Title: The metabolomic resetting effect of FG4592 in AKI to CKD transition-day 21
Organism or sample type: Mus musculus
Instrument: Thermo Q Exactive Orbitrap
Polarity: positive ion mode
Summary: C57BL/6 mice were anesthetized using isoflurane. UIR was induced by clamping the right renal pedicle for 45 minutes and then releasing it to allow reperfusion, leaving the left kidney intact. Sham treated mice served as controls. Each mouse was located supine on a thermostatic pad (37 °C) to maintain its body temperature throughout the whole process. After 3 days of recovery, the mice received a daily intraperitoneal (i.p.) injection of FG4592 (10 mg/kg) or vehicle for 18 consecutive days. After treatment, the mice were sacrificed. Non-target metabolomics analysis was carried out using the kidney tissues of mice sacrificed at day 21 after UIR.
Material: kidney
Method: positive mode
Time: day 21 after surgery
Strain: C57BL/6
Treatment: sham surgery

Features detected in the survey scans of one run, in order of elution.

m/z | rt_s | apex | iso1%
113.0 | 436 | 1.5e6 | -
123.1 | 436 | 1.3e6 | -
160.1 | 436 | 9.5e5 | -
194.1 | 436 | 8.2e5 | 16
140.1 | 436 | 6.6e5 | -
275.1 | 436 | 6.4e5 | 17
151.1 | 436 | 5.2e5 | -
128.1 | 436 | 3.3e5 | -
237.2 | 436 | 3.1e5 | -
125.1 | 436 | 2.7e5 | -
169.1 | 436 | 2.6e5 | -
141.1 | 436 | 2.6e5 | -
110.5 | 436 | 2.5e5 | -
205.1 | 438 | 2.5e6 | 14
183.0 | 438 | 8.6e5 | -
129.1 | 438 | 7.4e5 | -
223.1 | 438 | 4.8e5 | -
300.2 | 439 | 2.0e6 | -
246.2 | 439 | 1.8e6 | -
599.4 | 439 | 1.6e6 | 32
144.1 | 439 | 1.0e6 | -
111.1 | 439 | 8.9e5 | -
144.1 | 439 | 7.1e5 | -
200.1 | 439 | 3.6e5 | -
128.1 | 439 | 3.2e5 | -
288.7 | 439 | 2.2e5 | -
221.2 | 439 | 2.1e5 | -
205.1 | 441 | 2.2e6 | 15
316.2 | 441 | 1.7e6 | -
222.1 | 441 | 8.6e5 | -
156.0 | 441 | 7.1e5 | -
202.2 | 441 | 7.0e5 | -
174.1 | 441 | 4.1e5 | -
184.1 | 441 | 3.1e5 | -
234.1 | 442 | 1.8e6 | 10
117.1 | 442 | 1.0e6 | -
294.9 | 442 | 9.8e5 | -
150.1 | 442 | 6.3e5 | -
133.1 | 442 | 2.9e5 | -
99.1 | 442 | 2.9e5 | -
256.2 | 442 | 2.4e5 | -
169.0 | 442 | 2.4e5 | -
84.1 | 442 | 2.3e5 | -
137.0 | 444 | 2.5e6 | -
245.1 | 444 | 5.5e5 | -
171.1 | 445 | 2.2e6 | 10
205.1 | 445 | 2.2e6 | 17
234.1 | 445 | 1.5e6 | 12
114.1 | 445 | 5.2e5 | 16
151.1 | 445 | 4.5e5 | -
228.0 | 445 | 2.6e5 | -
211.1 | 445 | 2.2e5 | -
182.1 | 445 | 2.1e5 | -
171.1 | 447 | 2.0e6 | 19
246.2 | 447 | 1.9e6 | -
223.2 | 447 | 9.8e5 | -
268.2 | 447 | 9.3e5 | -
245.1 | 447 | 8.7e5 | -
217.1 | 447 | 7.0e5 | -
217.2 | 447 | 2.5e5 | -
154.0 | 447 | 2.3e5 | -
199.2 | 448 | 1.2e6 | -
113.0 | 448 | 1.2e6 | -
102.1 | 448 | 1.2e6 | 11
144.1 | 448 | 1.1e6 | 9
166.1 | 448 | 9.8e5 | 19
183.0 | 448 | 8.8e5 | -
107.1 | 448 | 5.4e5 | -
146.1 | 448 | 4.6e5 | 15
171.1 | 448 | 4.2e5 | -
189.0 | 448 | 2.7e5 | -
172.1 | 448 | 2.5e5 | -
100.1 | 448 | 2.4e5 | -
147.9 | 450 | 2.0e6 | 9
145.9 | 450 | 2.0e6 | 4
144.1 | 450 | 1.1e6 | 9
193.1 | 450 | 4.4e5 | -
119.1 | 450 | 3.4e5 | -
160.1 | 450 | 3.1e5 | -
209.0 | 450 | 2.7e5 | -
141.1 | 450 | 2.7e5 | -
207.0 | 450 | 2.6e5 | -
261.0 | 450 | 2.4e5 | -
137.0 | 451 | 2.5e6 | -
366.2 | 451 | 1.3e6 | -
90.5 | 451 | 3.5e5 | -
300.7 | 453 | 3.1e6 | -
295.2 | 453 | 2.4e6 | -
150.0 | 453 | 1.9e6 | -
190.1 | 453 | 1.7e6 | 15
441.8 | 453 | 1.5e6 | -
160.1 | 453 | 8.1e5 | -
224.1 | 453 | 6.5e5 | 17
635.4 | 453 | 5.3e5 | -
237.2 | 453 | 3.1e5 | -
211.1 | 453 | 2.8e5 | -
360.2 | 454 | 3.3e5 | -
136.1 | 454 | 2.3e5 | -
399.1 | 456 | 5.6e5 | -
284.2 | 456 | 5.0e5 | -
158.1 | 456 | 4.8e5 | 15
174.0 | 456 | 3.2e5 | -
112.0 | 456 | 2.7e5 | -
133.1 | 456 | 2.5e5 | -
284.5 | 456 | 2.5e5 | -
850.5 | 456 | 2.3e5 | -
194.1 | 457 | 9.5e5 | -
151.1 | 457 | 5.2e5 | 15
134.1 | 457 | 4.2e5 | 17
119.1 | 457 | 3.4e5 | -
139.0 | 457 | 3.3e5 | -
237.2 | 457 | 2.6e5 | -
137.1 | 457 | 2.6e5 | -
90.5 | 457 | 2.6e5 | -
185.1 | 457 | 2.4e5 | -
100.1 | 457 | 2.1e5 | -
171.1 | 459 | 2.3e6 | 9
144.1 | 459 | 1.1e6 | -
166.1 | 459 | 1.0e6 | -
147.0 | 459 | 6.6e5 | -
263.1 | 459 | 5.1e5 | -
110.5 | 459 | 3.1e5 | -
179.1 | 459 | 2.3e5 | -
222.1 | 459 | 2.1e5 | -
174.1 | 461 | 6.6e5 | -
223.1 | 461 | 5.0e5 | -
151.1 | 461 | 4.9e5 | 16
157.0 | 461 | 3.4e5 | -
147.1 | 461 | 3.2e5 | -
133.1 | 461 | 2.9e5 | -
100.1 | 461 | 2.4e5 | -
221.1 | 462 | 3.4e5 | -
205.1 | 464 | 2.4e6 | -
224.1 | 464 | 7.8e5 | -
289.2 | 464 | 5.5e5 | -
245.2 | 464 | 3.5e5 | -
187.1 | 464 | 3.2e5 | -
90.5 | 464 | 2.9e5 | -
190.0 | 465 | 2.2e6 | -
432.3 | 465 | 1.7e6 | -
123.1 | 465 | 1.3e6 | -
128.1 | 465 | 1.2e6 | -
169.1 | 465 | 5.5e5 | -
120.1 | 465 | 5.1e5 | 11
152.1 | 465 | 2.8e5 | -
188.1 | 467 | 2.7e6 | 9
169.1 | 467 | 6.5e5 | -
292.2 | 467 | 3.5e5 | -
127.1 | 467 | 2.6e5 | -
150.1 | 467 | 2.6e5 | -
185.1 | 467 | 2.3e5 | -
155.1 | 467 | 2.2e5 | -
171.1 | 468 | 2.4e6 | 10
188.1 | 468 | 8.5e5 | -
151.1 | 468 | 5.2e5 | -
158.1 | 468 | 5.0e5 | 14
138.1 | 468 | 4.7e5 | -
267.2 | 468 | 3.4e5 | -
187.1 | 468 | 3.0e5 | -
237.2 | 468 | 2.8e5 | -
141.1 | 468 | 2.5e5 | -
312.2 | 468 | 2.2e5 | -
169.1 | 468 | 2.1e5 | -
102.1 | 470 | 1.1e6 | 11
111.1 | 470 | 8.6e5 | -
136.1 | 470 | 8.1e5 | -
129.1 | 470 | 7.1e5 | -
107.1 | 470 | 5.3e5 | -
318.2 | 470 | 5.0e5 | -
126.1 | 470 | 3.3e5 | -
110.5 | 470 | 3.0e5 | -
302.2 | 470 | 3.0e5 | -
152.1 | 470 | 2.3e5 | -
117.1 | 470 | 2.2e5 | -
105.0 | 471 | 2.9e6 | -
118.1 | 471 | 2.5e6 | -
199.2 | 471 | 1.0e6 | -
181.1 | 471 | 8.8e5 | -
187.1 | 471 | 2.9e5 | -
292.5 | 471 | 2.6e5 | -
217.2 | 471 | 2.6e5 | -
205.1 | 473 | 2.0e6 | 16
171.1 | 473 | 1.9e6 | 12
160.1 | 473 | 2.4e5 | -
200.0 | 474 | 1.3e6 | 7
194.1 | 474 | 8.3e5 | -
350.2 | 474 | 4.6e5 | -
375.1 | 474 | 4.4e5 | -
699.4 | 474 | 3.2e5 | -
321.2 | 474 | 3.0e5 | -
234.1 | 474 | 2.7e5 | -
99.0 | 474 | 2.7e5 | -
154.1 | 474 | 2.1e5 | -
131.1 | 476 | 3.4e5 | -
169.1 | 476 | 3.1e5 | -
139.1 | 476 | 2.9e5 | -
222.1 | 476 | 2.5e5 | -
182.1 | 476 | 2.1e5 | -
205.1 | 477 | 2.3e6 | -
113.0 | 477 | 1.3e6 | -
114.1 | 477 | 8.0e5 | -
275.2 | 477 | 5.8e5 | -
107.1 | 477 | 5.5e5 | -
223.1 | 477 | 5.5e5 | -
151.1 | 477 | 4.7e5 | -
112.0 | 477 | 3.1e5 | -
280.2 | 479 | 3.6e6 | -
416.2 | 479 | 2.3e6 | -
187.1 | 479 | 3.2e5 | -
157.0 | 479 | 3.1e5 | -
219.1 | 479 | 2.3e5 | -
129.1 | 481 | 6.8e5 | 16
438.2 | 481 | 6.2e5 | -
194.1 | 481 | 5.9e5 | -
172.2 | 481 | 2.6e5 | -
933.2 | 481 | 2.6e5 | 44
933.2 | 481 | 2.2e5 | 50
933.5 | 481 | 2.2e5 | 51
132.1 | 482 | 4.0e6 | 8
116.1 | 482 | 1.5e6 | -
130.1 | 482 | 6.5e5 | -
90.5 | 482 | 2.7e5 | -
933.3 | 482 | 2.6e5 | 43
933.5 | 482 | 2.2e5 | 51
991.7 | 482 | 2.2e5 | -
166.1 | 484 | 9.0e5 | -
114.1 | 484 | 5.1e5 | -
139.0 | 484 | 3.5e5 | -
171.1 | 484 | 3.3e5 | -
933.4 | 484 | 2.6e5 | 43
221.2 | 484 | 2.4e5 | -
258.1 | 485 | 8.1e5 | -
881.7 | 485 | 3.1e5 | -
206.1 | 485 | 2.9e5 | -
174.1 | 487 | 3.0e5 | -
835.3 | 487 | 2.4e5 | -
835.3 | 487 | 2.1e5 | -
113.0 | 488 | 1.4e6 | -
224.1 | 488 | 1.2e6 | 16
221.1 | 488 | 6.5e5 | -
151.1 | 488 | 5.4e5 | -
249.1 | 488 | 4.1e5 | -
119.1 | 488 | 3.8e5 | -
238.1 | 488 | 3.7e5 | -
128.1 | 488 | 3.1e5 | -
84.1 | 488 | 2.9e5 | -
991.8 | 488 | 2.9e5 | -
881.6 | 488 | 2.3e5 | -
183.1 | 488 | 2.2e5 | -
111.1 | 490 | 2.3e6 | 10
205.1 | 490 | 2.3e6 | -
129.1 | 490 | 7.0e5 | -
211.1 | 490 | 3.3e5 | -
191.1 | 490 | 2.7e5 | -
172.1 | 490 | 2.5e5 | -
301.1 | 491 | 1.2e6 | -
171.1 | 491 | 5.2e5 | -
185.1 | 491 | 2.5e5 | -
933.6 | 491 | 2.2e5 | -
139.1 | 491 | 2.2e5 | -
205.1 | 493 | 2.3e6 | -
172.1 | 493 | 1.2e6 | -
120.1 | 493 | 6.1e5 | -
168.1 | 493 | 2.2e5 | -
163.0 | 493 | 2.1e5 | -
172.1 | 494 | 2.1e6 | -
170.1 | 494 | 1.1e6 | -
210.1 | 494 | 7.8e5 | -
188.1 | 494 | 6.5e5 | -
142.1 | 494 | 4.6e5 | -
151.1 | 494 | 4.5e5 | -
233.2 | 494 | 3.2e5 | -
187.1 | 494 | 3.0e5 | -
102.1 | 496 | 1.2e6 | -
260.2 | 496 | 9.7e5 | -
199.2 | 496 | 9.1e5 | -
679.4 | 496 | 3.7e5 | -
84.1 | 496 | 3.4e5 | -
160.1 | 496 | 2.7e5 | -
280.2 | 498 | 3.7e6 | -
132.1 | 498 | 3.7e6 | -
139.0 | 498 | 3.6e5 | -
170.1 | 498 | 3.3e5 | -
206.1 | 498 | 3.0e5 | -
167.1 | 498 | 2.4e5 | -
125.1 | 498 | 2.3e5 | -
154.1 | 498 | 2.3e5 | -
302.1 | 498 | 2.2e5 | -
200.0 | 499 | 1.2e6 | -
332.9 | 499 | 1.0e6 | -
102.1 | 499 | 9.8e5 | -
111.1 | 499 | 8.2e5 | -
146.1 | 499 | 5.2e5 | 14
333.2 | 499 | 4.8e5 | -
117.1 | 499 | 2.3e5 | -
564.4 | 501 | 1.1e6 | -
136.1 | 501 | 9.7e5 | -
224.1 | 501 | 7.6e5 | -
107.1 | 501 | 5.4e5 | 10
151.1 | 501 | 5.2e5 | -
224.1 | 501 | 5.0e5 | -
192.1 | 501 | 3.9e5 | -
185.1 | 501 | 2.5e5 | -
152.1 | 501 | 2.4e5 | -
194.1 | 502 | 3.5e6 | 7
144.1 | 502 | 9.2e5 | -
182.1 | 502 | 5.8e5 | -
112.0 | 502 | 3.1e5 | -
154.1 | 502 | 2.8e5 | -
194.1 | 504 | 7.4e5 | -
138.1 | 504 | 4.0e5 | -
176.1 | 504 | 2.1e5 | -
113.0 | 505 | 1.2e6 | -
211.1 | 505 | 8.8e5 | -
128.1 | 505 | 8.6e5 | -
129.1 | 505 | 6.0e5 | 15
133.1 | 505 | 2.7e5 | -
99.1 | 505 | 2.4e5 | -
110.5 | 507 | 3.3e5 | -
169.1 | 507 | 2.8e5 | -
191.1 | 507 | 2.5e5 | -
155.0 | 508 | 3.2e6 | 7
171.1 | 508 | 2.1e6 | -
101.1 | 508 | 2.0e6 | -
113.0 | 508 | 1.3e6 | -
128.1 | 508 | 1.1e6 | -
114.1 | 508 | 7.8e5 | -
114.1 | 508 | 4.7e5 | -
151.1 | 508 | 4.1e5 | -
154.1 | 508 | 2.1e5 | -
132.1 | 510 | 3.6e6 | 6
144.1 | 510 | 1.1e6 | -
111.0 | 510 | 8.8e5 | -
130.1 | 510 | 6.8e5 | 11
174.1 | 510 | 5.1e5 | -
128.1 | 510 | 4.3e5 | -
291.5 | 510 | 2.7e5 | -
139.1 | 510 | 2.5e5 | -
137.0 | 511 | 2.4e6 | -
205.1 | 511 | 2.4e6 | -
171.1 | 511 | 2.3e6 | -
105.0 | 511 | 8.5e5 | -
129.1 | 511 | 5.6e5 | -
216.1 | 511 | 4.2e5 | -
187.1 | 511 | 3.2e5 | -
216.1 | 511 | 2.9e5 | -
90.5 | 511 | 2.8e5 | -
263.1 | 513 | 7.0e5 | -
230.1 | 513 | 2.6e5 | -
169.1 | 513 | 2.6e5 | -
357.2 | 514 | 2.4e6 | -
713.4 | 514 | 1.2e6 | 47
357.7 | 514 | 1.0e6 | -
237.2 | 514 | 2.8e5 | -
186.1 | 514 | 2.4e5 | -
204.1 | 516 | 6.0e5 | -
125.1 | 516 | 2.4e5 | -
168.1 | 516 | 2.2e5 | -
144.1 | 517 | 1.1e6 | -
194.1 | 517 | 8.1e5 | 20
141.1 | 517 | 2.7e5 | -
191.1 | 517 | 2.6e5 | -
117.1 | 517 | 2.2e5 | -
113.0 | 519 | 1.4e6 | -
123.1 | 519 | 1.0e6 | -
151.1 | 519 | 5.2e5 | -
138.1 | 519 | 3.3e5 | -
110.5 | 519 | 3.2e5 | -
206.1 | 519 | 3.0e5 | -
99.1 | 519 | 2.4e5 | -
114.1 | 520 | 7.9e5 | -
114.1 | 520 | 4.7e5 | -
185.1 | 520 | 2.2e5 | -
204.1 | 522 | 1.9e6 | -
136.1 | 522 | 1.0e6 | -
111.1 | 522 | 8.5e5 | -
158.1 | 522 | 6.6e5 | -
169.1 | 522 | 2.3e5 | -
881.5 | 522 | 2.2e5 | -
306.2 | 524 | 1.7e6 | -
295.2 | 524 | 9.5e5 | -
130.1 | 524 | 6.6e5 | -
129.1 | 524 | 6.4e5 | -
211.1 | 524 | 5.3e5 | -
84.1 | 524 | 3.7e5 | -
187.1 | 524 | 3.1e5 | -
125.1 | 524 | 2.2e5 | -
244.1 | 525 | 2.1e6 | 10
166.1 | 525 | 1.0e6 | -
186.1 | 525 | 5.6e5 | -
211.1 | 525 | 4.4e5 | -
88.1 | 525 | 4.1e5 | -
110.5 | 525 | 3.9e5 | -
226.1 | 525 | 3.7e5 | -
266.1 | 525 | 3.1e5 | -
154.1 | 525 | 2.4e5 | -
136.1 | 525 | 2.3e5 | -
705.1 | 525 | 2.0e5 | -
233.1 | 526 | 2.8e6 | 12
128.1 | 526 | 3.2e5 | -
